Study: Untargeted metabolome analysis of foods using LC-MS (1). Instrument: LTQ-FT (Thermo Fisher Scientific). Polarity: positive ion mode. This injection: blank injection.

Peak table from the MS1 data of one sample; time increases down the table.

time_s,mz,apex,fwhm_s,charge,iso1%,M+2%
6031,663.455,2.3e4,73,-,-,-
6031,613.771,1.2e4,19,-,-,-
6031,690.486,1.2e4,16,-,-,-
6031,952.581,8.2e3,121,-,-,-
6031,552.393,7.8e3,19,-,-,-
6031,540.447,7.7e3,32,1,36,-
6031,1380.937,7.1e3,38,-,-,-
6031,424.920,6.5e3,15,-,-,-
6033,613.751,8.2e3,5,-,-,-
6033,690.466,7.2e3,5,-,-,-
6033,716.437,7.2e3,137,-,-,-
6034,283.263,7.4e3,12,-,-,-
6036,482.405,1.3e4,30,1,31,-
6037,747.523,1.2e4,76,1,53,-
6037,674.463,8.9e3,9,1,38,-
6044,283.263,7.2e3,8,-,-,-
6045,653.536,1.2e4,149,-,-,-
6047,733.508,1.1e4,74,1,46,-
6047,690.517,9.6e3,16,-,-,-
6047,438.379,8.6e3,36,-,-,-
6047,613.795,8.6e3,17,-,-,-
6047,789.158,6.6e3,19,-,-,-
6050,690.474,9.4e3,9,-,-,-
6050,613.758,8.6e3,11,-,-,-
6058,690.499,6.8e3,10,-,-,-
6060,789.115,7.4e3,21,-,-,-
6060,436.306,6.5e3,11,-,-,-
6061,690.511,1.0e4,11,-,-,-
6061,454.247,6.3e3,63,-,-,-
6063,654.332,2.0e4,13,1,32,-
6063,707.360,6.7e3,13,1,47,-
6064,637.306,1.6e4,11,1,29,-
6064,613.805,1.1e4,8,-,-,-
6064,789.170,7.9e3,17,-,-,-
6064,552.421,7.5e3,13,-,-,-
6064,424.947,6.3e3,17,-,-,-
6066,408.278,1.0e4,45,-,-,-
6068,1380.966,6.5e3,45,-,-,-
6071,458.278,1.1e4,14,-,-,-
6072,280.263,8.1e4,14,1,17,-
